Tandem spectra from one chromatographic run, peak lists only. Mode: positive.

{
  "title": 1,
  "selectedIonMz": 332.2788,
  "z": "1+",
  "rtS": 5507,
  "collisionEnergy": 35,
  "masses": [140.963, 161.137, 227.103, 253.892, 258.283, 261.226, 279.229, 281.023, 282.998, 283.724, 297.348, 301.029, 314.165, 314.950],
  "heights": [18, 16, 11, 11, 14, 42, 59, 13, 43, 16, 21, 15, 100, 58]
}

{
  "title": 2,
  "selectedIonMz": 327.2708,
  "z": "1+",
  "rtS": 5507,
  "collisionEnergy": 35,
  "masses": [129.912, 228.224, 279.163, 296.833, 310.175, 311.127],
  "heights": [5, 6, 12, 7, 100, 8]
}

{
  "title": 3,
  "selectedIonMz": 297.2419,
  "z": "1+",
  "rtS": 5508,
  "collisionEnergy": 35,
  "masses": [121.948, 197.003, 198.135, 212.138, 237.019, 239.168, 240.178, 254.287, 262.265, 263.080, 275.079, 280.099, 281.082],
  "heights": [4, 5, 3, 4, 8, 8, 16, 3, 4, 7, 5, 100, 10]
}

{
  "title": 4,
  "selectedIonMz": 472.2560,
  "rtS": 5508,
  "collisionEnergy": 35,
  "masses": [184.994, 259.172, 293.357, 314.166, 353.337, 395.233, 419.126, 423.246, 425.491, 427.372, 430.484, 435.704, 441.217, 454.160],
  "heights": [8, 11, 18, 8, 11, 8, 10, 18, 7, 10, 20, 18, 13, 100]
}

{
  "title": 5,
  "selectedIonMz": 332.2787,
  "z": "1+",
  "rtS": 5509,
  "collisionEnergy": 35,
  "masses": [107.017, 155.051, 157.142, 221.245, 254.259, 255.123, 261.266, 279.222, 286.057, 290.946, 296.927, 301.128, 314.146, 315.225],
  "heights": [40, 31, 30, 89, 39, 39, 49, 99, 31, 47, 75, 43, 100, 92]
}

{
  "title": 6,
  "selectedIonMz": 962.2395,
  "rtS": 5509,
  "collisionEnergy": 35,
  "masses": [452.163, 507.201, 578.835, 601.478, 862.467, 869.797, 873.256, 902.559, 921.009],
  "heights": [18, 10, 41, 25, 14, 13, 68, 21, 100]
}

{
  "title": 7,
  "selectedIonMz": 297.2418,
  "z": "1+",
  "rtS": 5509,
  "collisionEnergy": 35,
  "masses": [153.090, 198.204, 222.139, 234.206, 237.242, 238.167, 239.217, 240.226, 256.293, 262.174, 263.216, 270.224, 280.206, 281.276],
  "heights": [4, 8, 9, 4, 10, 4, 5, 11, 8, 7, 6, 6, 100, 23]
}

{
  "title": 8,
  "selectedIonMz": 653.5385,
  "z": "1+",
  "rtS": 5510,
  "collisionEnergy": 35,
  "masses": [265.309, 389.344, 390.109, 403.360, 425.227, 445.362, 540.196, 551.829, 610.409, 625.432, 635.644],
  "heights": [3, 6, 3, 6, 3, 3, 4, 3, 4, 4, 100]
}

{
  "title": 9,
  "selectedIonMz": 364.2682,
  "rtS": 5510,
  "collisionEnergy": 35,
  "masses": [138.964, 152.925, 207.042, 210.822, 300.750, 310.273, 316.329, 318.211, 323.052, 329.136, 336.272, 345.988, 346.859, 355.370],
  "heights": [14, 11, 12, 14, 23, 13, 12, 17, 63, 38, 18, 100, 38, 17]
}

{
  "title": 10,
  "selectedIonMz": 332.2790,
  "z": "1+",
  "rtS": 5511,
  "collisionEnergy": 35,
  "masses": [109.065, 160.842, 186.981, 199.106, 241.050, 261.144, 269.918, 279.222, 283.352, 289.311, 290.881, 296.894, 313.925, 314.851],
  "heights": [13, 15, 9, 12, 19, 13, 10, 61, 21, 15, 13, 28, 100, 64]
}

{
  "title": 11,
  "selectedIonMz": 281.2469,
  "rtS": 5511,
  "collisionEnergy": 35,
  "masses": [147.135, 163.034, 168.931, 175.124, 183.081, 189.067, 205.166, 207.148, 211.141, 221.105, 223.154, 239.194, 245.307, 263.144],
  "heights": [6, 4, 14, 8, 11, 8, 16, 5, 5, 5, 13, 33, 65, 100]
}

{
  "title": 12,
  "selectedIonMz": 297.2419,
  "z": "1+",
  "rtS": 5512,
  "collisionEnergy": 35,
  "masses": [140.118, 180.168, 196.225, 197.075, 198.117, 220.241, 226.018, 237.183, 238.244, 240.157, 242.199, 280.161, 281.110],
  "heights": [7, 3, 3, 6, 10, 3, 3, 9, 8, 6, 4, 100, 17]
}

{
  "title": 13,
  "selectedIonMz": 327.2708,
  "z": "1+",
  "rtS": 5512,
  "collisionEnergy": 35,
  "masses": [186.187, 214.214, 249.949, 279.171, 297.282, 310.158, 311.217],
  "heights": [3, 6, 6, 10, 18, 100, 7]
}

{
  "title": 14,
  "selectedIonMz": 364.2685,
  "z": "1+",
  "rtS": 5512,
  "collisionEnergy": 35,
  "masses": [155.183, 181.916, 189.136, 247.142, 254.924, 267.018, 273.079, 288.157, 311.366, 315.179, 328.180, 328.932, 346.215, 347.119],
  "heights": [10, 17, 11, 13, 20, 11, 11, 12, 14, 12, 32, 11, 100, 46]
}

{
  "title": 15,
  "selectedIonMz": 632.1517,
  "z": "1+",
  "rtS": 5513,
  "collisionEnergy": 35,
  "masses": [315.320, 374.412, 415.152, 520.268, 563.263, 579.351, 582.695, 596.787, 613.549],
  "heights": [32, 17, 14, 16, 50, 25, 43, 100, 93]
}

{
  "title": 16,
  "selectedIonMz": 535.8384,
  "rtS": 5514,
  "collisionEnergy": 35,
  "masses": [263.112, 383.334, 385.205, 399.122, 453.966, 486.470, 505.111, 517.245, 518.820],
  "heights": [4, 3, 11, 5, 4, 5, 100, 7, 6]
}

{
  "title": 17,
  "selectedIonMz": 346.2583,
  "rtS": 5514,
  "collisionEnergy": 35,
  "masses": [141.088, 149.116, 183.123, 221.165, 223.127, 231.233, 251.135, 279.229, 281.114, 300.139, 304.943, 310.216, 328.148, 328.971],
  "heights": [9, 6, 8, 9, 10, 6, 7, 24, 6, 7, 7, 25, 100, 29]
}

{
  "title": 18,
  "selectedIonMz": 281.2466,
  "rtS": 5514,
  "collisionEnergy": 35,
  "masses": [113.034, 136.982, 147.105, 161.101, 169.004, 175.069, 183.059, 205.059, 211.042, 221.094, 223.115, 245.157, 250.053, 263.268],
  "heights": [4, 6, 7, 7, 11, 6, 12, 9, 4, 9, 7, 55, 10, 100]
}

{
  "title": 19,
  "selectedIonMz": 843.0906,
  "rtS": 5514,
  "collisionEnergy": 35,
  "masses": [341.095, 383.372, 489.571, 546.558, 553.276, 650.910, 657.655, 663.826, 705.409, 768.578, 824.828, 825.587],
  "heights": [22, 29, 33, 100, 96, 87, 11, 21, 52, 29, 86, 36]
}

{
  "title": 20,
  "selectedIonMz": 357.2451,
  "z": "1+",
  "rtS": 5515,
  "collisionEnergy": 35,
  "masses": [186.949, 247.208, 251.214, 323.240, 341.353],
  "heights": [3, 5, 20, 4, 100]
}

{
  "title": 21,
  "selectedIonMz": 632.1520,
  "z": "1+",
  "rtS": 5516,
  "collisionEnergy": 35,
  "masses": [334.711, 369.166, 412.855, 424.767, 514.512, 540.133, 562.834, 583.161, 591.207, 593.925, 595.455, 596.747, 613.576, 615.066],
  "heights": [11, 24, 13, 19, 9, 17, 17, 9, 13, 11, 11, 100, 22, 13]
}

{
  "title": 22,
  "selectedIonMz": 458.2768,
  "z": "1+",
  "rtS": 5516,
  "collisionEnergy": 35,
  "masses": [205.053, 223.252, 317.098, 320.998, 331.660, 337.785, 394.857, 398.477, 409.156, 423.206, 431.877, 439.727, 440.395, 441.377],
  "heights": [10, 10, 8, 8, 10, 7, 9, 8, 15, 19, 10, 100, 46, 30]
}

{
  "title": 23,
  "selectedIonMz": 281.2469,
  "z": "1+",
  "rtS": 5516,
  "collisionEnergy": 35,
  "masses": [108.970, 120.866, 122.988, 133.029, 139.137, 183.030, 197.219, 205.194, 223.050, 239.244, 245.185, 250.193, 263.201, 265.203],
  "heights": [5, 7, 7, 5, 7, 15, 7, 9, 11, 37, 70, 7, 100, 10]
}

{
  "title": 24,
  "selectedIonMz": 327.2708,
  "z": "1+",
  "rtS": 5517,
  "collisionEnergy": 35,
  "masses": [130.016, 136.837, 143.021, 157.042, 228.226, 250.251, 279.281, 292.361, 297.201, 310.220, 311.384],
  "heights": [4, 4, 5, 3, 8, 14, 16, 5, 21, 100, 6]
}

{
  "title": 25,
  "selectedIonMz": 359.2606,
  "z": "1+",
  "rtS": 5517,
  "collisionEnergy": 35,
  "masses": [247.152, 251.209, 265.293, 341.313],
  "heights": [3, 32, 12, 100]
}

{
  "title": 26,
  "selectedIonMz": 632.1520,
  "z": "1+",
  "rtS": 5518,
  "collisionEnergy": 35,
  "masses": [287.935, 308.965, 315.256, 394.933, 404.150, 416.953, 574.636, 578.841, 585.690, 596.948, 598.573, 604.398, 613.703, 614.626],
  "heights": [11, 24, 17, 16, 18, 14, 22, 53, 15, 100, 31, 21, 75, 24]
}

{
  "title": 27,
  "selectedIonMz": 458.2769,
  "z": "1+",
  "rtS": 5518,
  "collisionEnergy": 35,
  "masses": [158.984, 207.145, 283.180, 299.317, 361.277, 368.869, 373.432, 408.459, 411.310, 423.321, 427.191, 439.410, 440.226, 441.213],
  "heights": [12, 29, 13, 11, 11, 9, 15, 22, 13, 15, 10, 34, 100, 41]
}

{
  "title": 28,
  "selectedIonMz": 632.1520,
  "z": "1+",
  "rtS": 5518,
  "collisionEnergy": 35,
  "masses": [353.274, 597.757, 605.373, 615.388, 617.204],
  "heights": [34, 100, 24, 11, 98]
}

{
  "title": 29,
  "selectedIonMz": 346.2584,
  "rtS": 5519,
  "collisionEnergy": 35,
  "masses": [154.997, 168.996, 251.165, 255.217, 275.081, 279.246, 281.280, 293.320, 297.248, 310.209, 311.146, 315.139, 328.204, 329.188],
  "heights": [7, 10, 8, 6, 12, 49, 9, 14, 14, 25, 6, 14, 100, 9]
}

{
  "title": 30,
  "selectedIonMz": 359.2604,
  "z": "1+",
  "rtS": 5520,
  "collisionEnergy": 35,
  "masses": [247.190, 251.175, 265.195, 323.230, 341.298],
  "heights": [3, 24, 12, 5, 100]
}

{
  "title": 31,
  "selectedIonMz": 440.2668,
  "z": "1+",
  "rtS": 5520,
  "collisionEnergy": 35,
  "masses": [141.037, 147.013, 165.189, 183.207, 264.256, 277.190, 295.191, 386.396, 387.101, 393.787, 405.252, 421.734, 422.419, 425.346],
  "heights": [10, 14, 15, 18, 13, 31, 10, 10, 25, 13, 11, 100, 74, 13]
}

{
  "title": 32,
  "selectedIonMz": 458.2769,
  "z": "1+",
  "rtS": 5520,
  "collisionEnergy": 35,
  "masses": [179.106, 207.156, 216.884, 272.044, 283.114, 299.065, 335.235, 337.132, 367.324, 405.073, 409.122, 427.455, 439.107, 440.342],
  "heights": [46, 54, 19, 52, 62, 61, 39, 38, 26, 100, 80, 36, 25, 91]
}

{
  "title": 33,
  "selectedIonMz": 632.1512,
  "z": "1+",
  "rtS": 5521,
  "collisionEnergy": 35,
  "masses": [240.101, 290.081, 331.185, 522.976, 530.132, 576.021, 579.817, 585.402, 589.871, 594.176, 597.346, 597.999, 609.950, 615.561],
  "heights": [16, 25, 18, 17, 18, 16, 16, 15, 20, 34, 100, 31, 15, 73]
}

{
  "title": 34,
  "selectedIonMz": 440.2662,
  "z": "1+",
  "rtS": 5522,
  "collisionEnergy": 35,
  "masses": [231.171, 277.221, 289.134, 325.903, 346.307, 353.355, 387.439, 393.928, 403.769, 404.735, 405.497, 421.478, 422.268, 423.335],
  "heights": [7, 6, 5, 6, 5, 11, 7, 13, 7, 17, 6, 15, 100, 8]
}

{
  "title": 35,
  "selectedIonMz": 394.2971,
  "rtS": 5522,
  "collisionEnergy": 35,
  "masses": [196.823, 264.021, 309.331, 327.369, 333.167, 340.939, 349.315, 350.811, 352.204, 353.232, 358.322, 368.828, 376.162, 377.298],
  "heights": [19, 9, 22, 9, 13, 9, 12, 10, 26, 34, 16, 16, 100, 43]
}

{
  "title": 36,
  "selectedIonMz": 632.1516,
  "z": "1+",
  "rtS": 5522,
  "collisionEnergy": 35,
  "masses": [361.149, 383.433, 385.429, 430.263, 499.396, 503.287, 505.267, 537.121, 592.078, 597.334, 603.590, 615.154, 615.776, 620.835],
  "heights": [15, 98, 46, 26, 31, 30, 51, 39, 19, 100, 29, 74, 15, 76]
}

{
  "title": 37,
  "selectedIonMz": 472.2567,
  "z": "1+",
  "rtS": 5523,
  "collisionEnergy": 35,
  "masses": [167.055, 184.015, 227.168, 237.293, 275.236, 290.934, 337.279, 418.896, 423.034, 426.031, 437.195, 440.741, 454.253, 455.048],
  "heights": [13, 9, 12, 8, 11, 9, 16, 21, 26, 37, 14, 19, 100, 34]
}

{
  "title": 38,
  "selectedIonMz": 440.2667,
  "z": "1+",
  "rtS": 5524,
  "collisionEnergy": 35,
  "masses": [158.915, 174.947, 216.919, 235.226, 247.209, 273.082, 284.342, 289.073, 319.360, 339.324, 367.341, 397.144, 421.970, 423.465],
  "heights": [11, 25, 16, 10, 19, 12, 10, 10, 23, 16, 9, 22, 100, 21]
}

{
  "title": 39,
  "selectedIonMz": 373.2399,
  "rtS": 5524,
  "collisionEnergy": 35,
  "masses": [185.201, 234.905, 244.929, 259.257, 279.334, 281.191, 311.373, 327.311, 331.277, 337.355, 354.329, 355.331, 356.327, 364.670],
  "heights": [4, 7, 5, 6, 17, 15, 6, 12, 6, 13, 10, 100, 12, 6]
}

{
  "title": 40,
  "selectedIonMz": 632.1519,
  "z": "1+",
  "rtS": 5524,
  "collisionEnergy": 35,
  "masses": [307.291, 460.761, 470.925, 580.776, 598.589, 603.040, 607.427, 614.988, 616.289],
  "heights": [20, 29, 47, 24, 100, 21, 17, 73, 22]
}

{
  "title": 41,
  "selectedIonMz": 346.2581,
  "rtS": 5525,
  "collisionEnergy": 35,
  "masses": [105.053, 106.988, 164.938, 181.161, 183.059, 210.843, 233.074, 261.277, 275.178, 279.266, 293.182, 297.050, 310.342, 328.180],
  "heights": [18, 11, 12, 15, 10, 14, 11, 14, 24, 36, 14, 13, 50, 100]
}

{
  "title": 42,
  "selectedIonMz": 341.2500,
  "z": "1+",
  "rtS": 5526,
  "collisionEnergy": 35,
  "masses": [249.104, 301.330, 315.031, 324.177, 325.245],
  "heights": [6, 5, 3, 10, 100]
}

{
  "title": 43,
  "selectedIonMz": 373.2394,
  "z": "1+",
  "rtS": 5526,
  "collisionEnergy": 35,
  "masses": [197.185, 265.208, 272.288, 279.110, 281.251, 285.200, 290.837, 295.905, 313.321, 327.069, 337.241, 355.268, 356.249, 363.791],
  "heights": [5, 14, 4, 22, 29, 4, 4, 6, 5, 11, 23, 100, 8, 5]
}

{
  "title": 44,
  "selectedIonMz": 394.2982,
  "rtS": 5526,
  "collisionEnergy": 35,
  "masses": [258.909, 271.169, 282.104, 312.744, 325.297, 332.776, 345.202, 350.004, 353.081, 359.222, 362.886, 375.963, 376.706, 377.374],
  "heights": [100, 43, 44, 84, 67, 70, 67, 40, 98, 71, 40, 96, 75, 60]
}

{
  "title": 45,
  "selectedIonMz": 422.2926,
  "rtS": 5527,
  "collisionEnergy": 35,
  "masses": [181.051, 211.045, 264.956, 278.002, 337.181, 340.937, 355.335, 357.275, 369.287, 372.928, 374.113, 387.116, 391.276, 404.253],
  "heights": [19, 24, 64, 21, 54, 25, 78, 38, 42, 32, 47, 77, 34, 100]
}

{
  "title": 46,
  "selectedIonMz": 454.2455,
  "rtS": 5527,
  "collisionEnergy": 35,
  "masses": [173.154, 193.080, 201.128, 295.301, 353.302, 363.801, 384.971, 387.032, 401.118, 405.351, 408.376, 423.081, 436.218, 436.993],
  "heights": [11, 18, 20, 12, 16, 35, 10, 11, 18, 21, 24, 30, 100, 47]
}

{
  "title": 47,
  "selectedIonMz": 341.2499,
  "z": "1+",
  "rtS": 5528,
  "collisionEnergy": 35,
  "masses": [121.043, 169.085, 172.963, 247.256, 323.277],
  "heights": [4, 3, 5, 4, 100]
}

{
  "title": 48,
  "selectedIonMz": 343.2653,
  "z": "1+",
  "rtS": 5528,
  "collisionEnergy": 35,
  "masses": [249.262, 301.235, 325.293],
  "heights": [5, 8, 100]
}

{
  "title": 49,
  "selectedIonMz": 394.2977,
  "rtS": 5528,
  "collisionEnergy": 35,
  "masses": [113.128, 187.056, 266.967, 282.924, 292.291, 326.877, 336.173, 341.280, 348.216, 359.385, 362.894, 375.151, 376.448, 377.383],
  "heights": [40, 68, 93, 94, 42, 30, 21, 24, 64, 43, 80, 76, 86, 100]
}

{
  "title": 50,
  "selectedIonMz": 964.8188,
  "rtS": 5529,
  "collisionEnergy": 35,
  "masses": [591.483, 653.924, 711.739, 799.246, 902.109],
  "heights": [73, 16, 100, 8, 65]
}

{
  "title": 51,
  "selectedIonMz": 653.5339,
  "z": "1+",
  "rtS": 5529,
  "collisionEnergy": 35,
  "masses": [323.380, 357.236, 383.232, 403.337, 449.358, 489.482, 590.309, 611.673, 613.441, 616.461, 617.633, 630.843, 635.625, 644.898],
  "heights": [11, 6, 12, 19, 7, 8, 10, 7, 11, 18, 6, 12, 100, 16]
}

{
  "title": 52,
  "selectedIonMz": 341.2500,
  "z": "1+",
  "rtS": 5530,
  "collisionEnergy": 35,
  "masses": [130.912, 159.027, 169.073, 191.061, 201.059, 211.141, 247.252, 299.033, 305.182, 323.268, 324.239],
  "heights": [3, 4, 8, 4, 3, 5, 7, 3, 8, 100, 4]
}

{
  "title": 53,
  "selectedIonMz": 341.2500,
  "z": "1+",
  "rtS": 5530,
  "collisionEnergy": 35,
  "masses": [122.997, 249.059, 301.375, 323.653, 325.193],
  "heights": [4, 4, 11, 3, 100]
}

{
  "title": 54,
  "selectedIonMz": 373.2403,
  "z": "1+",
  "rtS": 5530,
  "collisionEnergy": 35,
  "masses": [120.891, 166.937, 200.944, 251.150, 279.326, 280.756, 295.042, 311.112, 337.169, 342.109, 344.389, 354.749, 355.364, 364.268],
  "heights": [8, 8, 5, 6, 34, 5, 5, 6, 5, 6, 5, 40, 100, 7]
}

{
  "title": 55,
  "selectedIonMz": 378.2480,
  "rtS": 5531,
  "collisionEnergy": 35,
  "masses": [136.985, 144.870, 172.815, 179.115, 195.034, 205.057, 216.809, 253.246, 264.057, 288.864, 329.161, 337.207, 360.066, 361.059],
  "heights": [11, 11, 9, 8, 9, 11, 24, 8, 22, 15, 18, 20, 100, 60]
}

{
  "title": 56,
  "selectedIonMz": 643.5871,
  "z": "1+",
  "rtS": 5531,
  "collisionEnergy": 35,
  "masses": [315.234, 337.186, 343.940, 373.030, 453.089, 458.174, 493.477, 539.326, 576.764, 607.148, 607.770, 625.232, 625.948, 635.376],
  "heights": [24, 47, 21, 22, 15, 55, 38, 29, 70, 36, 43, 100, 51, 22]
}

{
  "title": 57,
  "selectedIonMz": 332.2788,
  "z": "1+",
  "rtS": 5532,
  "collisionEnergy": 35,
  "masses": [148.847, 175.089, 178.894, 182.970, 203.203, 221.140, 246.872, 256.310, 265.176, 273.243, 283.156, 312.930, 314.125, 315.071],
  "heights": [14, 13, 15, 12, 12, 13, 32, 19, 30, 31, 37, 33, 100, 28]
}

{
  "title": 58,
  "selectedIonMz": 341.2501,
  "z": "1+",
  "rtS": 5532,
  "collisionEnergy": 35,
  "masses": [159.000, 173.032, 210.889, 305.317, 323.306],
  "heights": [3, 5, 4, 3, 100]
}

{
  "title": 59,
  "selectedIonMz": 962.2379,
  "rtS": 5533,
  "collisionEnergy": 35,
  "masses": [563.513, 567.294, 853.639, 946.015],
  "heights": [46, 100, 12, 54]
}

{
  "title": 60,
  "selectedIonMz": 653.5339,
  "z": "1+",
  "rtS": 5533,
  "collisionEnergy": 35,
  "masses": [360.843, 389.359, 403.304, 406.843, 439.153, 443.534, 453.547, 455.462, 527.375, 539.964, 608.882, 611.205, 617.212, 635.590],
  "heights": [7, 6, 8, 7, 6, 10, 8, 6, 6, 8, 7, 17, 12, 100]
}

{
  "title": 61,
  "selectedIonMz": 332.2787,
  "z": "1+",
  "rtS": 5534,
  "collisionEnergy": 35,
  "masses": [149.197, 154.981, 186.848, 202.886, 217.143, 248.129, 272.313, 279.155, 287.826, 297.149, 300.223, 300.993, 304.231, 315.299],
  "heights": [16, 43, 14, 21, 30, 12, 24, 96, 24, 19, 37, 49, 52, 100]
}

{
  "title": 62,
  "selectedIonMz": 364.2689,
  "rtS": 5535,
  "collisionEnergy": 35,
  "masses": [149.027, 160.855, 206.013, 293.260, 296.880, 304.121, 312.951, 318.655, 322.929, 328.286, 329.163, 332.976, 346.108, 347.007],
  "heights": [15, 22, 11, 36, 11, 14, 18, 19, 13, 33, 23, 20, 100, 54]
}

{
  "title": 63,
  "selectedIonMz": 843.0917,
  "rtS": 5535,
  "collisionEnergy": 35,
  "masses": [477.999, 712.528, 789.475, 798.780],
  "heights": [75, 18, 100, 20]
}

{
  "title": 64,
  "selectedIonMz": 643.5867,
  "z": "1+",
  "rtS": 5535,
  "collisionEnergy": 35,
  "masses": [362.748, 383.762, 392.913, 448.458, 449.207, 486.205, 508.207, 549.227, 551.502, 589.251, 606.386, 607.096, 611.171, 625.593],
  "heights": [11, 17, 15, 22, 11, 12, 18, 19, 11, 10, 12, 15, 27, 100]
}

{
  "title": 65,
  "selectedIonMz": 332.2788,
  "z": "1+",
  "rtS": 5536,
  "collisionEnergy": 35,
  "masses": [181.202, 182.889, 226.967, 237.975, 240.907, 243.227, 279.214, 283.122, 286.299, 295.931, 301.169, 314.214, 315.052, 328.874],
  "heights": [11, 10, 7, 6, 5, 6, 25, 25, 11, 8, 12, 100, 15, 6]
}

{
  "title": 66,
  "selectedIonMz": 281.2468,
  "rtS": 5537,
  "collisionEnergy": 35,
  "masses": [109.109, 135.063, 139.019, 153.188, 161.209, 162.966, 169.017, 183.048, 189.178, 211.105, 221.273, 223.170, 239.232, 263.180],
  "heights": [4, 4, 10, 6, 7, 5, 10, 6, 5, 6, 5, 12, 53, 100]
}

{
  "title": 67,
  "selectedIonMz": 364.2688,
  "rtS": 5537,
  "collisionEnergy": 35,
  "masses": [152.941, 165.043, 276.224, 278.179, 295.070, 311.221, 315.272, 318.917, 325.875, 328.837, 346.031, 346.993, 355.957, 359.289],
  "heights": [13, 15, 18, 14, 15, 14, 25, 22, 9, 19, 100, 17, 20, 13]
}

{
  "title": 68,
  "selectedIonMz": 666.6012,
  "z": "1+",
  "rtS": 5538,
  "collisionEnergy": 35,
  "masses": [317.269, 355.156, 400.054, 492.597, 582.631, 605.765, 610.568, 616.843, 618.126, 621.518, 622.571, 624.260, 625.698, 648.373],
  "heights": [24, 11, 15, 27, 18, 23, 33, 39, 23, 30, 21, 36, 13, 100]
}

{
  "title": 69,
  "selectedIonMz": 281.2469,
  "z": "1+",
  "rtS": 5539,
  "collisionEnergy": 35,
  "masses": [95.095, 135.018, 148.958, 151.097, 169.119, 175.205, 191.169, 205.123, 219.141, 223.196, 235.220, 239.169, 245.282, 263.260],
  "heights": [8, 4, 6, 4, 6, 7, 5, 16, 5, 6, 4, 41, 100, 92]
}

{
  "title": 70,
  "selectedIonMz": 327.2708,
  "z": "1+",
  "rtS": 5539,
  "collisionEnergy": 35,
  "masses": [214.107, 279.169, 292.334, 297.038, 310.193, 311.134],
  "heights": [3, 9, 4, 28, 100, 5]
}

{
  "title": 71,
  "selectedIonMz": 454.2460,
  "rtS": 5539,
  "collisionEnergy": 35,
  "masses": [159.062, 214.963, 288.049, 353.269, 363.947, 367.966, 401.227, 408.215, 409.051, 419.082, 423.291, 435.494, 436.234, 437.301],
  "heights": [14, 9, 11, 10, 36, 12, 40, 26, 11, 30, 19, 34, 100, 24]
}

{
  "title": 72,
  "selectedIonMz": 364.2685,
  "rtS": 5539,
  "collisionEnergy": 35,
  "masses": [139.183, 146.959, 157.035, 159.081, 195.185, 252.919, 277.305, 292.071, 301.114, 314.857, 328.198, 328.834, 346.186, 347.158],
  "heights": [17, 17, 20, 19, 18, 13, 14, 13, 24, 30, 17, 30, 100, 30]
}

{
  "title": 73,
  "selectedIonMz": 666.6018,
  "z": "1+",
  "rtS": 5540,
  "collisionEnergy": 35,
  "masses": [324.240, 345.160, 377.326, 388.270, 443.147, 577.327, 592.339, 597.062, 620.725, 625.086, 625.801, 646.661, 648.480, 651.655],
  "heights": [30, 34, 32, 11, 63, 19, 39, 15, 52, 100, 32, 23, 89, 25]
}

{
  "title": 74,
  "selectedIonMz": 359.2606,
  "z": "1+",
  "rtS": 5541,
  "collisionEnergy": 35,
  "masses": [187.126, 233.152, 251.188, 265.290, 315.268, 323.317, 341.338],
  "heights": [4, 5, 24, 10, 4, 3, 100]
}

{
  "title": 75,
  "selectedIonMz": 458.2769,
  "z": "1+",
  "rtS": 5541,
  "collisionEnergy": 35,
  "masses": [195.115, 315.080, 353.310, 363.212, 391.280, 404.271, 412.143, 416.943, 422.296, 427.353, 439.262, 440.166, 441.126, 442.342],
  "heights": [13, 15, 13, 13, 24, 15, 31, 15, 18, 22, 59, 100, 17, 16]
}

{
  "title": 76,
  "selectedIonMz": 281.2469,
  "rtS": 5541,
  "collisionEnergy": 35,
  "masses": [133.162, 139.045, 141.154, 151.132, 168.873, 181.066, 183.076, 205.181, 235.052, 237.277, 239.249, 245.214, 250.236, 263.210],
  "heights": [8, 11, 6, 6, 9, 7, 24, 11, 7, 8, 33, 84, 4, 100]
}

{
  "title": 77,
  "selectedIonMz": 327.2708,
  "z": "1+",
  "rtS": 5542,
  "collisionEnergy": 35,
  "masses": [214.252, 228.108, 250.179, 279.196, 292.296, 297.198, 310.180, 311.124],
  "heights": [7, 7, 9, 13, 6, 28, 100, 6]
}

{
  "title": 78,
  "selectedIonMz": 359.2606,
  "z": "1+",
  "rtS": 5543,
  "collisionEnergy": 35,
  "masses": [251.232, 265.188, 315.386, 341.352],
  "heights": [23, 20, 5, 100]
}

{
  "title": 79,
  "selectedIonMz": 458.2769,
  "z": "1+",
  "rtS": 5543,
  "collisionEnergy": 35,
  "masses": [229.235, 367.184, 398.254, 405.101, 409.471, 412.116, 414.098, 422.276, 422.969, 427.241, 428.353, 439.367, 440.285, 441.290],
  "heights": [11, 9, 20, 13, 30, 27, 25, 28, 7, 16, 11, 17, 100, 11]
}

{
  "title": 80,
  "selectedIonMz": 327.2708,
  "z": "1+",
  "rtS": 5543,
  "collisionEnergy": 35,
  "masses": [186.122, 214.098, 228.231, 279.184, 293.163, 297.043, 310.173, 311.146],
  "heights": [4, 6, 6, 17, 5, 19, 100, 6]
}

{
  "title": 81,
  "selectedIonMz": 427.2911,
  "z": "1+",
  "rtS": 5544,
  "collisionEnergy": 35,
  "masses": [263.296, 264.998, 269.155, 277.266, 315.102, 320.755, 333.269, 340.251, 367.313, 391.119, 392.236, 408.145, 409.353, 410.399],
  "heights": [26, 9, 18, 14, 33, 9, 8, 10, 20, 11, 11, 16, 100, 8]
}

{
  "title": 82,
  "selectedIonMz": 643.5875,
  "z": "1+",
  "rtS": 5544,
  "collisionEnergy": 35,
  "masses": [248.193, 355.192, 371.091, 417.211, 461.017, 507.422, 584.462, 597.149, 599.739, 603.931, 608.694, 612.152, 625.180, 626.277],
  "heights": [17, 29, 17, 28, 24, 29, 33, 59, 19, 59, 50, 29, 100, 34]
}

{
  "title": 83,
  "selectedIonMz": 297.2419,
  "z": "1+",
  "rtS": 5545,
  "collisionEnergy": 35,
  "masses": [196.898, 237.140, 239.196, 279.217],
  "heights": [4, 4, 7, 100]
}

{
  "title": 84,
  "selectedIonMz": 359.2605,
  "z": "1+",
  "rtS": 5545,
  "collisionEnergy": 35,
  "masses": [187.023, 247.202, 251.299, 265.264, 323.163, 341.328],
  "heights": [4, 3, 32, 19, 6, 100]
}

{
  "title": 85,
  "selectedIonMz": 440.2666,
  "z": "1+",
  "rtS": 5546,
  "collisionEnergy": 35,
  "masses": [177.074, 181.217, 221.035, 263.067, 287.304, 295.170, 373.279, 386.946, 395.801, 399.216, 404.138, 404.958, 406.090, 422.121],
  "heights": [10, 12, 10, 12, 10, 10, 13, 16, 7, 8, 16, 39, 10, 100]
}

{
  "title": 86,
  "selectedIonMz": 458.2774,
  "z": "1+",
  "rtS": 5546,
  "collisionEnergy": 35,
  "masses": [171.002, 173.064, 282.913, 380.990, 386.872, 393.351, 404.996, 408.935, 423.014, 426.180, 427.377, 438.784, 440.042, 441.190],
  "heights": [12, 6, 6, 12, 9, 6, 10, 17, 18, 6, 16, 9, 100, 39]
}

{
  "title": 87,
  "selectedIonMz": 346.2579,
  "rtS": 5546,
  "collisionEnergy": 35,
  "masses": [215.216, 221.191, 237.182, 241.063, 251.068, 261.265, 279.350, 297.219, 304.920, 310.207, 310.989, 315.064, 328.255, 329.028],
  "heights": [17, 30, 16, 21, 21, 26, 44, 33, 13, 73, 23, 17, 100, 54]
}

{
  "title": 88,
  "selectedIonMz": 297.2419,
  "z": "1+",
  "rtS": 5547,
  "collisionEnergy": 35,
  "masses": [197.115, 239.153, 279.188],
  "heights": [6, 7, 100]
}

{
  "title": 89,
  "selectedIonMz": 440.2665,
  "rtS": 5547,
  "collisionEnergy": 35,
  "masses": [280.843, 311.355, 346.089, 353.271, 357.344, 373.050, 377.373, 386.841, 399.106, 403.332, 404.230, 404.960, 422.333, 430.720],
  "heights": [6, 9, 8, 22, 6, 7, 7, 10, 12, 6, 8, 17, 100, 10]
}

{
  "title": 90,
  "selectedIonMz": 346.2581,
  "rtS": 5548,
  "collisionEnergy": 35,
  "masses": [155.044, 173.205, 176.980, 180.907, 188.930, 212.923, 279.157, 280.981, 293.148, 310.273, 315.172, 325.344, 328.229, 329.107],
  "heights": [8, 8, 6, 6, 6, 6, 39, 10, 18, 26, 7, 6, 100, 21]
}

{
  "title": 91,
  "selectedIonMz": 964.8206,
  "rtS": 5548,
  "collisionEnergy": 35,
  "masses": [381.333, 697.519, 714.750, 771.667, 773.810, 869.880, 900.684, 906.338, 920.131, 921.555, 927.614, 946.379, 947.617],
  "heights": [20, 14, 100, 19, 42, 25, 10, 14, 44, 19, 19, 16, 26]
}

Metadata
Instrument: LTQ-FT (Thermo Fisher Scientific)
Sample: blank injection
Dataset: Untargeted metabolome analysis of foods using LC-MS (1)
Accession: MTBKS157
